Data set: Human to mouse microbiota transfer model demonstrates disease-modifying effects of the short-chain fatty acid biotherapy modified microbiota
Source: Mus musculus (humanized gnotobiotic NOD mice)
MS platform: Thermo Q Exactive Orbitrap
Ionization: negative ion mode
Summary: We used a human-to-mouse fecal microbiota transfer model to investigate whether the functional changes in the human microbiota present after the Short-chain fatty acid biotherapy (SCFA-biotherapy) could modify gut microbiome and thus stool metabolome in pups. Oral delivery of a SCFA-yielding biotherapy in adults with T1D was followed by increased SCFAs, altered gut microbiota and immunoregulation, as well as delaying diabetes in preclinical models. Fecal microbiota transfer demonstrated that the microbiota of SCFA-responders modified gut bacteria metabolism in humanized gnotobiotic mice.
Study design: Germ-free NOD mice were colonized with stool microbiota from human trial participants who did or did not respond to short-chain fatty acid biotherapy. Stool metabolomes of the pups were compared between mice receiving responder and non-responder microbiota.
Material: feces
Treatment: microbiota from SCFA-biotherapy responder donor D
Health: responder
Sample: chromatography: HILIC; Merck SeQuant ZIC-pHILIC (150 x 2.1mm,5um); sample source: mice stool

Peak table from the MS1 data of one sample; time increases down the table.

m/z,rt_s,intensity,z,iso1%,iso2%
305.1498,686,3.4e5,-,-,-
270.1095,688,4.3e5,-,-,-
187.0247,688,3.3e5,-,-,-
373.2082,689,7.0e5,-,-,-
143.0587,689,3.5e5,-,-,-
150.0418,689,3.4e5,-,-,-
292.1044,690,2.4e6,1,12,-
267.0472,690,9.4e5,-,-,-
232.0824,691,1.3e6,-,-,-
350.1199,691,1.1e6,1,30,-
292.0493,691,1.0e6,-,-,-
341.1473,691,8.3e5,-,-,-
185.0929,691,7.8e5,-,-,-
223.0456,691,6.6e5,-,-,-
314.0867,691,4.3e5,-,-,-
193.0350,691,4.3e5,-,-,-
327.0715,692,1.4e6,1,17,-
325.1529,692,5.0e5,-,-,-
236.0232,692,4.2e5,-,-,-
219.0983,692,4.0e5,-,-,-
301.1237,692,3.4e5,-,-,-
171.0295,692,3.3e5,-,-,-
172.0613,693,1.3e6,-,-,-
202.0355,693,1.2e6,-,-,-
389.1725,693,6.0e5,1,30,-
239.0673,693,5.2e5,-,-,-
275.1250,693,3.6e5,-,-,-
514.3236,694,2.3e6,1,30,-
306.1192,694,5.6e5,-,-,-
330.0493,694,3.7e5,-,-,-
170.0456,694,3.8e5,-,-,-
413.1245,694,3.4e5,-,-,-
256.1664,695,2.3e6,-,-,-
259.1297,695,2.2e6,-,-,-
343.1622,695,1.5e6,1,16,-
191.0195,695,4.5e5,-,-,-
121.0293,695,3.7e5,-,-,-
264.0605,696,1.1e6,-,-,-
225.0642,696,9.6e5,-,-,-
170.0569,696,7.0e5,-,-,-
445.1136,696,6.6e5,1,29,-
249.1089,696,6.6e5,-,-,-
254.1144,696,4.5e5,-,-,-
187.5537,696,3.5e5,-,-,-
202.1195,697,1.2e6,-,-,-
346.0797,697,8.8e5,-,-,-
313.1022,697,7.1e5,-,-,-
146.9659,697,4.0e5,-,-,-
296.0997,697,3.5e5,-,-,-
171.0409,698,2.3e6,1,8,12
216.1133,698,2.0e6,-,-,-
253.0352,698,1.6e6,1,17,-
197.0453,698,1.1e6,-,-,-
301.0496,698,8.2e5,-,-,-
198.0881,698,7.8e5,-,-,-
138.0673,698,4.3e5,-,-,-
256.0589,698,4.3e5,-,-,-
358.0973,698,3.6e5,-,-,-
187.1085,699,1.8e6,-,-,-
220.0822,699,9.2e5,-,-,-
228.0512,699,4.4e5,-,-,-
293.1142,699,3.3e5,-,-,-
129.0192,700,1.9e6,-,-,-
193.0714,700,9.7e5,-,-,-
373.1726,700,7.1e5,-,-,-
160.0976,700,6.0e5,-,-,-
391.1251,700,4.4e5,-,-,-
376.1146,700,3.9e5,-,-,-
415.1792,700,3.2e5,-,-,-
147.0297,701,3.3e6,1,8,4
321.0608,702,5.2e5,-,-,-
740.4921,703,5.8e5,-,-,-
247.0458,703,4.1e5,-,-,-
272.0888,704,3.0e6,1,14,-
396.1148,704,4.1e5,-,-,-
325.1162,705,5.2e5,-,-,-
172.9912,705,5.8e5,-,-,-
153.5408,705,4.5e5,-,-,-
259.0388,705,4.2e5,-,-,-
167.0347,705,3.4e5,-,-,-
344.0802,705,3.4e5,-,-,-
258.1092,706,6.0e5,-,-,-
277.1288,706,4.1e5,-,-,-
183.0488,707,1.4e6,-,-,-
302.0878,707,7.5e5,-,-,-
153.0390,708,3.1e6,-,-,-
267.0719,708,3.0e6,-,-,-
225.0989,708,2.2e6,-,-,-
133.0504,708,1.6e6,-,-,-
273.1088,708,1.5e6,-,-,-
173.0077,708,1.1e6,-,-,-
247.0815,708,5.0e5,-,-,-
269.0778,708,4.8e5,-,-,-
515.1281,708,4.4e5,-,-,-
343.1270,708,3.8e5,-,-,-
355.1978,708,3.2e5,-,-,-
318.0826,709,3.3e6,1,17,9
274.1407,709,1.3e6,-,-,-
349.1613,709,6.6e5,-,-,-
416.2138,709,5.2e5,-,-,-
415.1728,709,4.3e5,-,-,-
257.1254,709,4.1e5,-,-,-
263.0965,709,3.5e5,-,-,-
329.1470,711,7.2e5,-,-,-
483.1825,711,3.5e5,-,-,-
277.0382,712,3.7e5,-,-,-
220.0393,713,2.1e6,-,-,-
307.0475,713,3.7e5,-,-,-
319.1143,714,1.1e6,1,18,-
276.1083,714,9.7e5,-,-,-
346.1611,714,4.8e5,-,-,-
213.0003,714,3.8e5,-,-,-
289.0559,714,3.7e5,-,-,-
110.0357,714,3.6e5,-,-,-
258.1818,714,3.4e5,-,-,-
453.1491,714,3.3e5,-,-,-
290.1221,715,7.7e5,-,-,-
123.0450,715,5.0e5,-,-,-
374.0699,715,5.0e5,-,-,-
326.0600,715,4.7e5,-,-,-
170.5615,715,4.0e5,-,-,-
347.1113,715,6.8e5,-,-,-
456.1722,715,4.8e5,-,-,-
159.0661,715,3.9e5,-,-,-
293.1080,715,3.4e5,-,-,-
171.0773,715,3.3e5,-,-,-
317.0812,716,1.4e6,-,-,-
250.0387,716,7.4e5,-,-,-
220.0614,716,6.0e5,-,-,-
368.0975,716,3.5e5,-,-,-
251.0770,717,1.7e6,-,-,-
581.1820,717,6.5e5,-,-,-
298.1047,717,4.4e5,-,-,-
511.1765,717,3.9e5,-,-,-
364.1131,717,3.9e5,-,-,-
235.0451,717,3.3e5,-,-,-
431.0821,718,1.4e6,-,-,-
237.0611,718,6.3e5,-,-,-
119.0488,718,5.4e5,-,-,-
181.0672,718,4.9e5,-,-,-
215.0377,718,3.9e5,-,-,-
152.9956,718,3.4e5,-,-,-
234.0378,719,6.3e5,-,-,-
226.0386,719,5.8e5,-,-,-
290.0541,719,5.6e5,-,-,-
213.0767,719,5.4e5,-,-,-
311.1367,719,4.9e5,-,-,-
121.0504,719,4.3e5,-,-,-
425.1671,719,4.2e5,-,-,-
440.1398,719,4.2e5,-,-,-
209.0662,720,2.0e6,-,-,-
312.0697,720,1.4e6,-,-,-
284.0430,720,5.1e5,-,-,-
146.0820,720,3.7e5,-,-,-
351.0883,720,3.4e5,-,-,-
387.1404,720,3.3e5,-,-,-
176.0350,721,9.6e5,-,-,-
221.0229,721,8.1e5,-,-,-
89.0240,721,7.3e5,-,-,-
137.0715,721,4.4e5,-,-,-
150.0554,721,3.3e5,-,-,-
222.0401,722,2.9e6,1,16,-
243.0257,722,1.1e6,-,-,-
238.0715,722,7.7e5,-,-,-
363.1080,722,4.3e5,-,-,-
135.0449,722,3.9e5,-,-,-
208.0607,722,3.5e5,-,-,-
494.1269,722,3.4e5,-,-,-
252.0488,722,3.4e5,-,-,-
174.0849,722,3.2e5,-,-,-
178.0507,723,1.0e6,-,-,-
187.0609,723,6.8e5,-,-,-
308.9964,723,4.7e5,-,-,-
415.1792,723,4.3e5,-,-,-
486.1827,723,3.6e5,-,-,-
209.0565,723,3.2e5,-,-,-
130.0983,724,3.6e5,-,-,-
274.1047,724,3.5e5,-,-,-
283.0388,725,2.0e6,-,-,-
94.9804,725,1.9e6,-,-,-
179.0348,725,7.3e5,-,-,-
185.0565,725,6.9e5,-,-,-
232.0280,725,6.1e5,-,-,-
160.0400,725,5.3e5,-,-,-
181.0236,725,4.5e5,-,-,-
399.0819,725,3.9e5,-,-,-
203.0669,726,2.4e6,-,-,-
243.1235,726,2.0e6,1,19,-
205.0345,726,9.8e5,-,-,-
138.0558,726,4.4e5,-,-,-
310.0922,726,3.5e5,-,-,-
470.1503,726,3.3e5,-,-,-
204.0292,726,2.3e6,-,-,-
323.0837,726,1.4e6,1,27,-
353.1465,726,6.7e5,-,-,-
108.0452,726,4.6e5,-,-,-
157.0252,726,3.9e5,-,-,-
445.1513,726,3.8e5,-,-,-
205.0536,726,3.6e5,-,-,-
237.0875,726,3.5e5,-,-,-
302.1072,727,2.8e6,-,-,-
161.0089,727,7.0e5,-,-,-
119.0347,728,1.5e6,-,-,-
162.0306,728,1.2e6,-,-,-
149.0256,728,5.8e5,-,-,-
240.0986,728,5.5e5,-,-,-
179.0722,728,5.1e5,-,-,-
400.1466,728,5.1e5,-,-,-
140.0351,728,4.9e5,-,-,-
180.0522,728,3.6e5,-,-,-
132.0300,729,6.4e5,-,-,-
87.0085,729,3.7e5,-,-,-
239.1031,730,1.7e6,-,-,-
308.1011,730,7.8e5,-,-,-
347.1451,730,6.7e5,-,-,-
277.1160,730,5.9e5,-,-,-
370.1354,730,5.9e5,-,-,-
337.0944,730,4.8e5,-,-,-
159.0660,730,3.6e5,-,-,-
268.0939,730,3.5e5,-,-,-
198.0768,730,3.3e5,-,-,-
316.1150,731,1.5e6,-,-,-
203.0921,731,1.5e6,-,-,-
329.1109,731,1.2e6,-,-,-
190.0542,731,1.1e6,-,-,-
345.0647,731,4.5e5,-,-,-
237.0401,731,3.6e5,-,-,-
385.0598,731,3.3e5,-,-,-
206.0666,732,1.4e6,-,-,-
151.0495,732,1.1e6,-,-,-
386.1307,732,7.2e5,-,-,-
302.1351,732,7.2e5,-,-,-
372.0250,732,6.0e5,-,-,-
303.1074,732,4.3e5,-,-,-
121.0580,732,3.9e5,-,-,-
225.0493,732,3.3e5,-,-,-
388.0629,733,3.1e6,-,-,-
395.1192,733,8.8e5,-,-,-
244.0933,733,7.7e5,-,-,-
328.1158,733,6.8e5,-,-,-
431.0228,733,4.4e5,-,-,-
376.1147,733,3.6e5,-,-,-
190.0717,734,2.3e6,1,13,-
128.0715,734,1.8e6,-,-,-
171.0274,734,1.5e6,-,-,-
569.1134,734,9.3e5,-,-,-
317.0987,734,5.5e5,-,-,-
89.0240,734,5.1e5,-,-,-
233.0275,734,4.7e5,-,-,-
153.5407,734,4.0e5,-,-,-
194.0817,734,3.8e5,-,-,-
306.0875,734,3.8e5,-,-,-
331.1147,734,3.5e5,-,-,-
293.0447,734,3.3e5,-,-,-
269.1255,735,5.6e5,-,-,-
243.0982,735,5.4e5,-,-,-
387.1391,735,3.7e5,-,-,-
218.9943,735,3.6e5,-,-,-
227.0558,736,1.8e6,-,-,-
316.0659,736,1.5e6,-,-,-
333.1451,736,9.6e5,-,-,-
131.0347,736,9.3e5,-,-,-
145.0615,736,8.4e5,-,-,-
345.0808,736,7.7e5,-,-,-
149.0613,736,4.7e5,-,-,-
142.0507,736,4.4e5,-,-,-
302.0453,736,3.3e5,-,-,-
409.0413,736,1.7e6,1,16,-
215.0924,736,1.0e6,-,-,-
207.0506,736,7.7e5,-,-,-
240.0872,736,7.3e5,-,-,-
157.0616,736,5.2e5,-,-,-
211.0195,736,4.2e5,-,-,-
463.1922,736,3.6e5,-,-,-
111.0198,736,3.5e5,-,-,-
555.1341,736,3.4e5,-,-,-
207.0079,736,3.3e5,-,-,-
239.1146,738,1.5e6,-,-,-
389.0567,738,1.2e6,-,-,-
219.0508,738,7.7e5,-,-,-
233.0775,738,5.8e5,-,-,-
287.1363,738,4.1e5,-,-,-
344.1457,738,3.6e5,-,-,-
275.0765,739,2.3e6,1,15,-
284.0543,739,7.0e5,-,-,-
371.1433,739,3.8e5,-,-,-
220.0723,739,3.4e5,-,-,-
152.0021,739,3.3e5,-,-,-
205.0825,740,7.7e5,-,-,-
383.0241,740,4.5e5,-,-,-
354.1032,740,3.6e5,-,-,-
369.1767,740,3.2e5,-,-,-
570.1161,740,3.2e5,-,-,-
215.0558,741,1.9e6,-,-,-
248.0593,741,7.0e5,-,-,-
381.0274,741,6.0e5,-,-,-
397.1611,741,4.1e5,-,-,-
272.1246,742,2.5e6,1,13,-
181.0174,742,6.3e5,-,-,-
259.0712,742,5.4e5,-,-,-
132.0663,742,5.1e5,-,-,-
209.0122,742,4.1e5,-,-,-
294.1077,742,3.4e5,-,-,-
122.0853,743,1.5e6,-,-,-
284.0438,744,4.0e5,-,-,-
87.0086,744,3.3e5,-,-,-
160.0612,745,2.1e6,-,-,-
114.0194,745,4.1e5,-,-,-
309.0609,745,3.3e5,-,-,-
187.1084,746,1.9e6,-,-,-
228.0873,746,9.1e5,-,-,-
259.0932,746,5.0e5,-,-,-
585.1207,746,4.3e5,-,-,-
173.0816,746,3.4e6,1,10,-
216.0985,746,1.3e6,-,-,-
272.0764,746,1.2e6,-,-,-
204.0510,746,9.6e5,-,-,-
320.0984,746,8.0e5,-,-,-
210.0770,746,7.6e5,-,-,-
152.9860,746,6.5e5,-,-,-
200.0561,747,2.2e6,-,-,-
564.1424,747,8.8e5,1,28,-
193.0229,747,5.3e5,-,-,-
212.0161,747,3.4e5,-,-,-
283.0681,748,6.5e5,-,-,-
315.0865,748,5.4e5,-,-,-
172.0239,749,8.7e5,-,-,-
257.0776,749,8.0e5,-,-,-
332.1098,749,6.1e5,-,-,-
188.0926,749,4.0e5,-,-,-
227.0666,749,3.8e5,-,-,-
209.0907,749,3.4e5,-,-,-
225.0876,749,3.3e5,-,-,-
563.1393,750,3.0e6,-,-,-
180.0775,750,2.3e6,1,12,-
233.1026,750,1.9e6,-,-,-
361.1250,750,9.8e5,-,-,-
401.1671,750,6.5e5,-,-,-
197.0558,750,4.6e5,-,-,-
143.0460,750,4.3e5,-,-,-
242.1142,751,3.3e6,-,-,-
200.0674,751,2.7e6,-,-,-
338.1100,751,6.3e5,-,-,-
185.0122,751,5.9e5,-,-,-
137.0353,751,5.4e5,-,-,-
172.0445,751,4.4e5,-,-,-
341.0951,751,4.3e5,-,-,-
264.0964,751,3.9e5,-,-,-
210.0879,751,3.6e5,-,-,-
228.0987,752,1.8e6,1,11,-
129.0191,752,1.6e6,-,-,-
136.0877,752,1.4e6,-,-,-
202.0354,752,6.0e5,-,-,-
365.1357,752,5.6e5,-,-,-
282.0600,752,4.2e5,-,-,-
193.0351,752,3.5e5,-,-,-
316.1510,752,3.3e5,-,-,-
278.0877,753,1.4e6,-,-,-
304.0489,753,9.9e5,-,-,-
364.1154,753,3.9e5,-,-,-
296.1000,753,3.5e5,-,-,-
217.1189,753,3.2e5,-,-,-
258.0976,754,1.2e6,-,-,-
250.0810,754,4.1e5,-,-,-
173.0452,754,3.8e5,-,-,-
242.0511,754,3.7e5,-,-,-
341.1460,754,3.5e5,-,-,-
191.0194,755,2.2e6,-,-,-
94.9804,755,1.9e6,-,-,-
261.0870,755,8.7e5,-,-,-
343.1622,755,7.4e5,-,-,-
217.0352,755,3.5e5,-,-,-
532.2147,755,3.3e5,-,-,-
212.0560,756,1.2e6,-,-,-
314.0704,756,5.3e5,-,-,-
132.5353,756,4.1e5,-,-,-
428.1767,756,3.5e5,-,-,-
333.0279,756,3.5e5,-,-,-
223.0819,756,3.4e5,-,-,-
192.9809,756,3.4e5,-,-,-
201.0769,756,8.8e5,-,-,-
249.0047,756,3.9e5,-,-,-
356.1203,757,1.2e6,-,-,-
233.0664,757,8.6e5,-,-,-
174.0405,757,6.1e5,-,-,-
359.1908,758,8.1e5,-,-,-
220.0824,758,7.6e5,-,-,-
120.0696,758,7.6e5,-,-,-
359.1214,758,5.5e5,-,-,-
182.0126,758,5.1e5,-,-,-
244.0211,758,4.4e5,-,-,-
229.0276,758,3.6e5,-,-,-
255.0982,758,3.2e5,-,-,-
175.0609,759,3.0e6,1,12,7
300.1196,759,2.2e6,1,19,-
158.0819,759,2.1e6,-,-,-
331.0638,759,1.3e6,-,-,-
246.0980,759,7.8e5,-,-,-
370.1252,759,4.0e5,-,-,-
343.0641,759,3.2e5,-,-,-
